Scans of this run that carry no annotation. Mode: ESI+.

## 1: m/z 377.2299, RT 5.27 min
mz,intensity
55.0549,2
81.0703,3
93.0705,2
95.0857,3
109.1012,2
299.1842,4
317.1964,3
377.2294,100

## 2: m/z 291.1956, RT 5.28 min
mz,intensity
55.0549,16
57.0342,11
67.0548,35
69.0705,11
79.0548,15
81.0703,25
83.0496,10
91.0546,13
93.0701,21
95.0495,100
95.0859,21
97.0650,5
97.1013,4
105.0700,15
107.0495,4
107.0858,14
109.0649,15
109.1015,12
117.0700,5
119.0858,13
121.0649,10
121.1012,14
123.0805,4
131.0855,20
133.1011,16
135.0805,5
135.1168,5
145.1012,14
147.0803,11
147.1172,5
149.0955,5
157.1017,4
159.1164,4
163.1117,5
175.1119,4
245.1895,5

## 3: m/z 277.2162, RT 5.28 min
mz,intensity
55.0550,13
57.0706,3
67.0548,25
69.0705,17
79.0547,55
81.0704,36
83.0860,10
91.0546,9
93.0703,100
94.0737,3
95.0859,29
97.0650,2
97.1015,7
105.0702,12
107.0858,64
108.0891,3
109.1014,13
117.0701,3
119.0857,15
121.1013,64
122.1045,4
123.1167,4
131.0852,4
133.1012,16
135.1168,61
136.1200,4
143.0856,2
145.1010,4
147.1167,9
149.1324,23
159.1170,3
161.1325,5
163.1477,4
175.1484,3
235.1699,3
277.2159,8

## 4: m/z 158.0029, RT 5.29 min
mz,intensity
55.9351,9
74.9381,16
76.9335,9
78.9975,17
90.9481,2
92.9485,5
94.9439,3
97.0080,31
102.0917,6
106.9923,99
115.9643,41
116.9606,2
117.9597,27
125.0026,100
128.9509,12
130.0081,2
133.9747,7
135.9455,7
135.9702,5
146.9613,3
148.0182,2
158.0026,2

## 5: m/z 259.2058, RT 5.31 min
mz,intensity
55.0550,8
58.0657,6
67.0549,9
69.0705,11
79.0547,8
81.0705,28
83.0861,8
91.0546,29
93.0700,21
95.0859,27
97.0650,6
105.0702,58
107.0859,18
109.1014,9
117.0701,32
119.0857,62
121.1017,9
129.0699,20
131.0856,36
133.1012,75
143.0854,28
145.1012,56
147.1169,47
157.1012,23
159.1169,100
160.1198,6
161.1326,35
171.1173,35
173.1325,77
185.1324,46
199.1482,27
201.1635,9
207.8759,6
225.8861,17
241.1949,19
259.2055,60

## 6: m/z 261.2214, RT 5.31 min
mz,intensity
55.0548,15
57.0707,13
67.0549,38
69.0705,17
79.0548,57
81.0704,60
83.0860,7
85.0652,8
91.0547,23
93.0704,100
95.0860,55
97.0651,8
99.0808,8
105.0702,21
107.0858,84
109.1015,23
117.0700,11
119.0857,25
121.1014,67
123.1169,8
131.0856,30
133.1012,23
135.1169,51
145.1012,24
147.1169,21
149.1325,38
159.1168,20
161.1324,21
163.1478,23
173.1324,22
175.1481,7
187.1484,10
192.9620,8
201.1636,9
243.2109,28
261.2215,50

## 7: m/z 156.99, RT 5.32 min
mz,intensity
74.9381,31
78.9976,10
92.9485,10
97.0080,16
106.9922,51
115.9643,100
125.0026,55
133.9747,17

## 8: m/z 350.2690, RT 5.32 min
mz,intensity
58.0658,5
67.0547,2
69.0704,6
72.0450,29
81.0703,7
83.0861,2
84.0813,5
86.0605,8
93.0704,3
95.0859,43
107.0856,5
114.0918,9
119.0856,5
121.1014,4
123.1170,14
131.0860,2
133.1015,5
135.1167,6
145.1008,4
147.1168,6
149.0958,2
159.1173,2
161.1325,4
174.9901,3
185.0111,4
189.0051,5
199.0272,2
217.1463,4
261.2208,4
302.2472,12
304.2640,4
320.2581,50
321.2616,6
322.2743,28
323.2737,4
350.2688,100

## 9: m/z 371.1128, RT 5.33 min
mz,intensity
79.0548,15
81.0702,3
89.0601,4
91.0547,5
95.0860,5
107.0494,73
108.0531,2
123.0442,2
124.0519,12
125.0599,6
147.0441,2
152.0468,4
161.0593,11
167.0701,85
168.0735,4
217.0494,100
218.0524,6
247.0754,2
265.0844,2
268.2633,29
278.0578,2
279.0649,4
293.0807,10
299.0916,17
338.0758,2
353.1006,5

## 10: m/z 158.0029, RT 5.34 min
mz,intensity
55.9351,10
74.9381,15
76.9335,8
78.9976,18
90.9480,2
92.9486,5
94.9441,2
97.0080,31
102.0917,6
106.9923,98
115.9643,39
117.9597,27
125.0027,100
128.9509,12
130.0078,3
133.9747,6
135.9454,6
135.9702,4
146.9613,4
148.0183,2
153.9558,2

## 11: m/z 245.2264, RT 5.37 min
mz,intensity
55.0548,10
57.0705,28
62.0608,16
67.0548,38
69.0705,25
71.0859,13
79.0547,22
81.0704,55
83.0861,14
91.0547,48
93.0704,39
95.0860,68
97.1013,9
105.0702,54
107.0857,37
109.1014,31
119.0857,79
121.1014,44
123.1173,16
133.1013,83
134.1042,4
135.1168,25
137.1326,8
145.1013,5
147.1168,80
149.1324,29
151.1483,7
159.1167,4
161.1324,69
162.1364,8
163.1480,32
175.1482,42
189.1640,25
203.1792,13
217.1946,4
245.2262,100

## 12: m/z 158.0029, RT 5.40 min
mz,intensity
55.9351,10
64.0954,2
74.9381,18
76.9336,8
78.9976,18
90.9480,2
92.9486,5
94.9439,3
97.0080,33
102.0917,6
106.9923,99
115.9644,45
116.9604,2
117.9598,31
125.0027,100
128.9509,12
130.0082,2
133.9747,7
135.9457,6
135.9700,5
146.9613,4

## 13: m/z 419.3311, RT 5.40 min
mz,intensity
69.0705,22
81.0704,31
93.0703,27
95.0860,54
105.0702,25
107.0859,42
109.1015,52
119.0858,54
121.1013,46
123.1171,21
131.0855,21
133.1012,60
135.1169,30
145.1012,38
147.1169,45
149.1325,26
157.1011,27
159.1169,48
161.1325,51
171.1168,37
173.1325,52
175.1481,65
185.1325,34
187.1481,39
191.1429,26
197.1329,19
199.1483,48
201.1637,45
213.1637,30
215.1794,20
227.1791,28
229.1950,19
309.2217,32
333.2574,22
335.2368,27
419.3306,100

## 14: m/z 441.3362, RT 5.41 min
mz,intensity
81.0704,45
93.0702,40
95.0860,60
105.0702,19
107.0858,40
109.1015,46
119.0858,32
121.1014,100
123.1169,19
131.0857,17
133.1013,56
135.1167,38
137.1326,14
145.1013,33
147.1169,34
149.0962,14
149.1323,26
159.1167,42
161.1328,29
163.1478,16
171.1166,14
173.1324,43
175.1479,33
185.1324,23
187.1483,25
189.1638,18
191.1431,17
191.1796,22
197.1322,15
199.1481,30
201.1636,28
203.1429,15
203.1796,16
281.2267,15
293.2257,14
311.2372,26

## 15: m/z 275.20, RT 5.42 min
mz,intensity
55.0549,24
67.0548,25
69.0705,21
79.0548,18
81.0704,45
83.0859,15
91.0547,47
93.0704,34
95.0860,34
105.0702,80
107.0493,14
107.0859,34
109.0651,10
109.1014,16
117.0696,9
119.0857,74
121.0647,8
121.1014,21
131.0855,22
133.1012,100
134.1047,6
135.0806,8
135.1167,11
143.0853,7
145.1012,31
147.1168,87
149.0962,13
157.1012,7
159.1169,29
161.1323,22
171.1168,7
173.1326,14
197.1326,6
239.1796,6
257.1893,15
275.2004,98

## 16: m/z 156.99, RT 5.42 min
mz,intensity
74.9381,31
78.9975,10
92.9485,9
97.0080,16
106.9922,51
115.9643,100
125.0026,53
133.9747,17

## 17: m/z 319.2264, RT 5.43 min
mz,intensity
57.0706,2
69.0705,6
81.0704,7
83.0861,4
93.0702,5
95.0858,5
105.0702,13
107.0859,5
109.1016,3
119.0858,8
121.1014,4
123.1170,3
133.1013,5
135.1168,3
145.1011,3
147.1168,33
149.1326,5
161.1326,8
175.1123,3
175.1481,11
231.2107,100
232.2140,11
241.1956,2
259.2055,8

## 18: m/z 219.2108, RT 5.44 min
mz,intensity
55.0549,14
57.0706,11
67.0549,32
69.0705,31
71.0861,4
79.0548,29
81.0704,63
82.0736,4
83.0860,18
91.0546,4
93.0703,66
95.0859,61
96.0892,3
97.1015,11
105.0702,3
107.0858,71
108.0891,4
109.1014,34
111.1171,3
119.0859,3
121.1014,92
122.1045,6
123.1169,22
131.0852,3
135.0813,4
135.1168,100
136.1203,7
137.1324,15
149.1324,70
150.1358,6
151.1480,5
159.1165,3
163.1480,43
164.1516,4
177.1637,15
219.2105,63

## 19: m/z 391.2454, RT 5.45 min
mz,intensity
57.0706,9
71.0862,13
149.0233,91
150.0269,5
311.1890,3
391.2454,100

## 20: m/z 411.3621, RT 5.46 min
mz,intensity
55.0549,8
57.0705,7
67.0548,10
69.0705,22
81.0704,70
83.0861,21
91.0547,10
93.0703,34
95.0859,100
97.1016,12
105.0702,37
107.0858,62
109.1014,78
111.0809,10
119.0858,36
121.1013,53
123.1170,31
133.1012,38
135.1168,53
137.1326,31
145.1015,10
147.1168,57
149.1325,31
159.1173,12
161.1326,33
163.1480,29
173.1323,11
175.1482,28
177.1634,16
187.1481,11
189.1635,23
191.1794,72
201.1629,10
203.1795,64
215.1789,12
217.1953,10

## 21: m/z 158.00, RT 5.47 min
mz,intensity
55.9351,9
57.0706,2
63.0027,2
63.9698,3
69.0705,4
74.9381,18
76.9335,9
78.9975,19
92.9485,5
94.9440,3
97.0079,30
102.0917,6
106.9922,97
115.9643,46
116.9604,2
117.9596,31
125.0026,100
128.9508,11
130.0078,2
133.9746,8
135.9453,5
135.9700,5
146.9613,3
148.0185,2
158.0027,2

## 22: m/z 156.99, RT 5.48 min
mz,intensity
74.9380,31
78.9975,7
92.9484,10
97.0079,14
106.9922,43
115.9642,100
125.0025,45
133.9746,16

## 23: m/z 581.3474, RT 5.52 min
mz,intensity
55.0548,3
64.0455,7
64.0492,15
93.0700,10
95.0857,13
107.0858,11
109.1010,6
121.0648,7
121.1019,4
123.0440,11
145.1009,6
159.1166,6
171.1168,3
173.0955,3
175.1115,5
185.0945,4
187.1112,5
189.1267,16
199.1110,13
201.0906,65
201.1268,9
202.0947,6
217.1219,58
227.1063,8
229.1221,3
233.1177,5
245.1167,100
246.1211,13
247.1322,12
259.1326,6
263.1270,3
319.2251,7
331.2263,8
381.2048,6
563.3356,16
564.3379,3

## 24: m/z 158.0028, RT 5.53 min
mz,intensity
55.9351,8
63.0028,2
74.9381,17
76.9335,10
78.9975,17
92.9485,6
94.9440,3
97.0079,32
102.0917,6
106.9922,92
115.9643,46
116.9618,2
117.9596,28
125.0026,100
128.9508,11
130.0080,2
133.9747,8
135.9454,5
135.9700,5
146.9612,4
158.0028,2

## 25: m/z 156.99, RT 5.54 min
mz,intensity
74.9381,30
78.9975,7
92.9485,9
97.0079,13
106.9922,39
115.9642,100
125.0026,43
133.9746,18

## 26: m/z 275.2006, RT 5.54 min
mz,intensity
55.0186,19
55.0550,29
57.0342,14
67.0548,55
69.0705,27
79.0547,46
81.0704,100
83.0861,17
91.0546,50
93.0703,61
95.0495,13
95.0860,51
97.0652,17
105.0702,74
107.0494,16
107.0858,58
109.0649,40
109.1014,25
117.0701,18
119.0857,79
121.0647,12
121.1013,37
123.0806,12
123.1170,15
131.0854,29
133.1011,79
135.0805,15
135.1167,12
145.1011,36
147.1169,63
149.0958,47
149.1322,11
159.1167,26
161.1323,20
257.1895,18
275.2003,85

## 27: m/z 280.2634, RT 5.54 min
mz,intensity
55.0549,28
57.0705,22
67.0548,75
69.0705,45
71.0860,16
79.0548,13
81.0704,100
82.0736,12
83.0860,39
91.0547,10
93.0702,23
95.0859,97
96.0890,10
97.0650,9
97.1015,32
105.0702,12
107.0859,21
109.1014,64
111.0806,9
114.0914,9
119.0857,17
121.1013,21
123.1169,25
133.1011,22
135.1167,16
137.0960,8
137.1323,13
147.1165,16
149.1324,9
161.1322,11
163.1482,8
175.1479,8
211.1119,10
225.1268,9
245.2261,19
263.2369,9

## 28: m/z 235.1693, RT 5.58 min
mz,intensity
57.0706,35
81.0703,1
93.0703,1
95.0859,1
107.0859,1
119.0857,1
123.0441,2
179.1066,45
180.1101,3
219.1379,2
235.1691,100

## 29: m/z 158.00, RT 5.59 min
mz,intensity
55.9351,9
74.9381,19
76.9335,10
78.9975,17
92.9485,6
94.9439,3
97.0080,31
102.0917,7
106.9922,95
115.9643,50
116.9606,3
117.9597,34
125.0026,100
128.9508,10
130.0080,2
133.9746,9
135.9454,5
135.9701,6
146.9612,3
148.0182,2
158.0028,2

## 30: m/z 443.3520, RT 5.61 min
mz,intensity
69.0705,17
81.0704,53
83.0861,15
85.0651,16
93.0702,24
95.0859,100
99.0807,13
105.0701,30
107.0858,55
109.1014,78
119.0857,38
121.1013,73
123.1168,28
127.1118,19
131.0855,16
133.1012,42
135.1168,52
137.1326,29
145.1012,36
147.1168,39
149.1324,37
159.1167,35
161.1325,41
163.1480,30
173.1326,30
175.1479,35
177.1639,54
185.1324,19
187.1481,43
189.1639,30
191.1431,13
191.1796,17
199.1478,19
201.1637,29
203.1791,21
205.1579,14

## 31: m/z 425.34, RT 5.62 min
mz,intensity
67.0548,12
69.0705,19
81.0704,49
83.0859,14
85.0653,12
93.0703,26
95.0859,100
105.0702,21
107.0858,68
109.1014,74
119.0856,40
121.1013,77
123.1170,33
131.0855,18
133.1012,44
135.1169,40
137.1325,26
145.1011,29
147.1168,38
149.1325,31
157.1013,12
159.1166,32
161.1325,38
163.1481,23
171.1169,14
173.1326,32
175.1482,28
177.1637,23
185.1325,22
187.1481,29
189.1638,45
191.1791,21
199.1481,24
201.1633,24
203.1793,40
217.1949,25

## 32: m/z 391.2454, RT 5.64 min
mz,intensity
57.0706,14
64.0828,9
71.0862,17
81.0702,4
95.0859,4
107.0859,3
109.1016,2
119.0857,3
121.1016,2
145.1011,2
149.0233,100
150.0271,4
159.1168,2
187.1483,2
391.2462,15

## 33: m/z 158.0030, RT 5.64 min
mz,intensity
55.9351,7
74.9381,22
76.9335,13
78.9976,17
92.9486,7
94.9439,4
97.0080,29
102.0918,7
106.9923,94
115.9643,60
116.9605,3
117.9597,38
125.0027,100
128.9509,10
130.0081,2
133.9747,9
135.9455,5
135.9701,6
146.9614,2

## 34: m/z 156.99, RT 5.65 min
mz,intensity
74.9381,29
78.9976,7
92.9486,10
97.0081,11
106.9923,36
115.9644,100
125.0027,37
133.9748,16

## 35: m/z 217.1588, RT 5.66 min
mz,intensity
57.0707,7
69.0705,9
81.0704,10
83.0861,7
93.0704,10
95.0859,18
105.0703,8
107.0859,29
109.0651,67
109.1015,11
119.0857,18
121.0650,5
121.1014,14
123.0806,21
133.1013,21
135.0805,13
147.0804,10
147.1168,13
149.0960,6
157.1012,11
159.1167,9
161.0961,37
161.1324,8
171.1168,10
173.0963,8
173.1328,6
174.1039,14
175.1118,48
175.1478,6
184.1247,6
188.1196,18
189.1274,18
189.1636,22
199.1482,14
202.1353,11
217.1587,100

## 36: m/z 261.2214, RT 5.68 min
mz,intensity
57.0705,12
67.0549,42
69.0705,19
79.0547,49
81.0704,67
83.0860,17
85.0653,10
91.0547,27
93.0703,92
95.0859,59
97.0652,11
105.0702,30
107.0858,73
109.1015,29
117.0701,13
119.0856,30
121.1014,74
123.1170,13
131.0856,45
133.1012,34
135.1168,57
145.1012,42
147.1167,33
149.1325,34
159.1168,30
161.1324,35
163.1481,27
173.1325,37
175.1479,11
177.1636,10
187.1479,25
201.1638,11
217.1943,12
243.2105,100
244.2140,14
261.2210,62

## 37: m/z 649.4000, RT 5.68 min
mz,intensity
165.0211,14
167.0368,11
169.0156,18
170.9952,20
171.0319,12
174.9902,31
179.0369,30
181.0526,12
183.0319,16
185.0111,29
189.0059,68
191.0373,14
193.0521,20
197.0106,16
197.0475,13
199.0270,21
201.0061,13
203.0214,34
207.0682,14
209.0112,19
211.0252,14
215.0219,21
221.0837,14
223.0271,22
225.0414,21
229.0364,14
233.0842,16
235.0997,14
237.0419,27
239.0587,16
247.1002,11
251.0582,18
265.0739,13
333.1382,15
334.1552,13
335.1520,100

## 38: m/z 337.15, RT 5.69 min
mz,intensity
132.9960,21
142.9804,23
144.9958,20
153.0007,14
155.0160,13
156.9962,26
159.0114,32
167.0167,19
168.9959,22
169.0161,12
169.0322,18
171.0113,62
172.9905,20
173.0268,18
174.9905,14
176.9856,77
179.0164,26
181.0317,24
183.0116,20
184.9924,13
185.0273,32
187.0061,43
189.0060,21
191.0012,100
193.0320,30
195.0479,15
197.0271,16
199.0067,19
199.0429,12
201.0224,16
203.0014,22
205.0170,27
211.0069,18
213.0218,16
217.0168,20
225.0222,13

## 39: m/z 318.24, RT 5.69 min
mz,intensity
56.9654,4
64.0485,60
74.0102,3
129.1651,3
135.1166,4
210.9905,18
304.7236,4
318.2407,100

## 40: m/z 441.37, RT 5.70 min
mz,intensity
69.0705,23
81.0705,69
83.0861,15
93.0703,27
95.0860,100
96.0894,18
105.0703,19
107.0859,39
109.1016,59
111.0809,13
119.0859,27
121.1015,47
123.1171,34
131.0858,14
133.1014,31
135.1170,48
137.1326,42
138.1361,15
145.1013,21
147.1168,29
149.1327,33
159.1171,21
161.1326,32
163.1480,22
173.1328,19
175.1482,29
177.1641,24
185.1329,14
187.1487,19
189.1642,26
191.1799,20
201.1640,22
203.1800,26
215.1798,18
317.1783,18
335.1891,21

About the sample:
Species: Euphorbiaceae
Acquired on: Q-Exactive Plus
Preparation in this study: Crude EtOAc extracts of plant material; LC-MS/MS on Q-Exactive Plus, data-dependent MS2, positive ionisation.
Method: Q-Exactive Plus, ddMS2, positive mode
Material: plant crude extract
Extract: ethyl acetate
Setting: New Caledonia
Project: New Caledonian Euphorbiaceae part2
